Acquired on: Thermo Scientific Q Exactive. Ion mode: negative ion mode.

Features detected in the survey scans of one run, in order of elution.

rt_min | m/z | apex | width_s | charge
13.77 | 597.511 | 1.4e5 | 5 | -
13.77 | 251.104 | 1.3e5 | 7 | -
13.80 | 294.484 | 6.5e5 | 9 | -
13.80 | 264.473 | 4.7e5 | 9 | -
13.80 | 527.956 | 4.5e5 | 9 | 1
13.80 | 217.003 | 4.0e5 | 81 | 1
13.80 | 311.469 | 3.1e5 | 9 | 2
13.80 | 765.041 | 2.5e5 | 9 | -
13.80 | 516.973 | 1.8e5 | 9 | -
13.80 | 466.107 | 1.5e5 | 7 | -
13.80 | 767.038 | 1.1e5 | 7 | -
13.83 | 184.985 | 7.5e5 | 24 | -
13.83 | 252.490 | 6.2e5 | 12 | -
13.83 | 356.999 | 5.1e5 | 9 | -
13.83 | 80.963 | 2.9e5 | 7 | -
13.83 | 289.115 | 2.7e5 | 7 | -
13.83 | 370.978 | 2.5e5 | 11 | -
13.83 | 709.121 | 2.5e5 | 11 | 1
13.86 | 603.965 | 8.8e5 | 14 | 1
13.86 | 625.934 | 7.3e5 | 14 | 1
13.86 | 87.009 | 5.5e5 | 187 | -
13.86 | 161.045 | 3.0e5 | 14 | -
13.86 | 281.972 | 2.9e5 | 13 | 2
13.86 | 523.999 | 2.5e5 | 14 | -
13.86 | 313.462 | 2.4e5 | 12 | -
13.86 | 723.910 | 2.0e5 | 12 | 1
13.86 | 564.951 | 1.7e5 | 15 | 1
13.86 | 194.900 | 1.5e5 | 30 | -
13.86 | 454.976 | 1.2e5 | 8 | -
13.86 | 282.962 | 1.2e5 | 15 | -
13.86 | 202.012 | 1.2e5 | 19 | -
13.89 | 238.981 | 6.4e5 | 18 | 1
13.89 | 361.452 | 3.6e5 | 10 | 2
13.89 | 251.961 | 2.6e5 | 13 | 2
13.89 | 178.940 | 2.3e5 | 15 | -
13.89 | 195.035 | 2.3e5 | 13 | -
13.92 | 132.946 | 5.3e5 | 15 | -
13.92 | 97.974 | 3.7e5 | 17 | -
13.92 | 197.895 | 3.0e5 | 33 | 1
13.92 | 701.942 | 1.9e5 | 13 | 1
13.92 | 412.869 | 1.5e5 | 12 | -
13.92 | 580.938 | 1.4e5 | 10 | -
13.94 | 482.961 | 9.3e5 | 15 | 1
13.94 | 314.905 | 8.5e5 | 15 | -
13.94 | 488.877 | 7.8e5 | 12 | -
13.94 | 78.937 | 4.7e5 | 14 | -
13.94 | 412.882 | 4.3e5 | 30 | -
13.94 | 198.918 | 3.7e5 | 17 | -
13.94 | 586.854 | 3.5e5 | 12 | -
13.94 | 300.950 | 3.5e5 | 10 | -
13.94 | 276.937 | 3.2e5 | 13 | 1
13.94 | 194.860 | 2.9e5 | 10 | -
13.94 | 392.904 | 1.5e5 | 17 | -
13.94 | 684.830 | 1.4e5 | 12 | -
13.94 | 134.943 | 1.3e5 | 19 | -
13.94 | 294.872 | 1.2e5 | 24 | -
13.94 | 175.946 | 1.2e5 | 33 | -
13.94 | 176.860 | 1.2e5 | 10 | -
13.97 | 159.965 | 9.0e5 | 140 | -
13.97 | 512.822 | 3.7e5 | 19 | -
13.97 | 610.799 | 2.5e5 | 19 | -
13.97 | 195.031 | 1.7e5 | 9 | -
13.97 | 300.458 | 1.6e5 | 6 | 2
14.00 | 96.938 | 8.3e5 | 12 | -
14.00 | 442.017 | 3.6e5 | 21 | 1
14.00 | 78.981 | 3.5e5 | 9 | -
14.00 | 281.480 | 2.9e5 | 10 | 2
14.00 | 481.977 | 2.7e5 | 12 | -
14.00 | 198.983 | 2.7e5 | 48 | -
14.00 | 414.845 | 1.8e5 | 15 | -
14.00 | 320.461 | 1.8e5 | 12 | 2
14.03 | 97.001 | 8.5e5 | 7 | -
14.03 | 521.983 | 4.3e5 | 12 | 1
14.06 | 125.900 | 4.6e5 | 72 | -
14.06 | 301.483 | 3.7e5 | 12 | 2
14.06 | 387.117 | 2.9e5 | 11 | -
14.06 | 271.473 | 2.6e5 | 19 | 2
14.06 | 78.936 | 2.5e5 | 9 | -
14.09 | 211.001 | 6.1e5 | 16 | 1
14.11 | 271.022 | 1.9e5 | 14 | -
14.15 | 140.012 | 7.7e5 | 14 | -
14.15 | 510.860 | 1.6e5 | 30 | -
14.15 | 236.902 | 1.3e5 | 52 | -
14.15 | 237.988 | 1.2e5 | 10 | -
14.21 | 423.030 | 6.1e5 | 14 | 1
14.21 | 107.036 | 1.4e5 | 12 | -
14.21 | 432.856 | 1.2e5 | 23 | -
14.23 | 334.879 | 3.2e5 | 28 | -
14.23 | 346.986 | 1.5e5 | 12 | -
14.23 | 352.890 | 1.4e5 | 41 | -
14.32 | 217.119 | 1.3e5 | 12 | -
14.38 | 378.012 | 2.0e5 | 24 | -
14.38 | 274.141 | 1.2e5 | 21 | -
14.43 | 244.059 | 5.8e5 | 25 | 1
14.43 | 96.939 | 4.9e5 | 13 | -
14.47 | 182.059 | 3.4e5 | 25 | -
14.47 | 122.985 | 2.0e5 | 27 | -
14.49 | 97.001 | 4.6e5 | 10 | -
14.52 | 98.967 | 1.3e5 | 27 | -
14.60 | 114.936 | 7.4e5 | 9 | 1
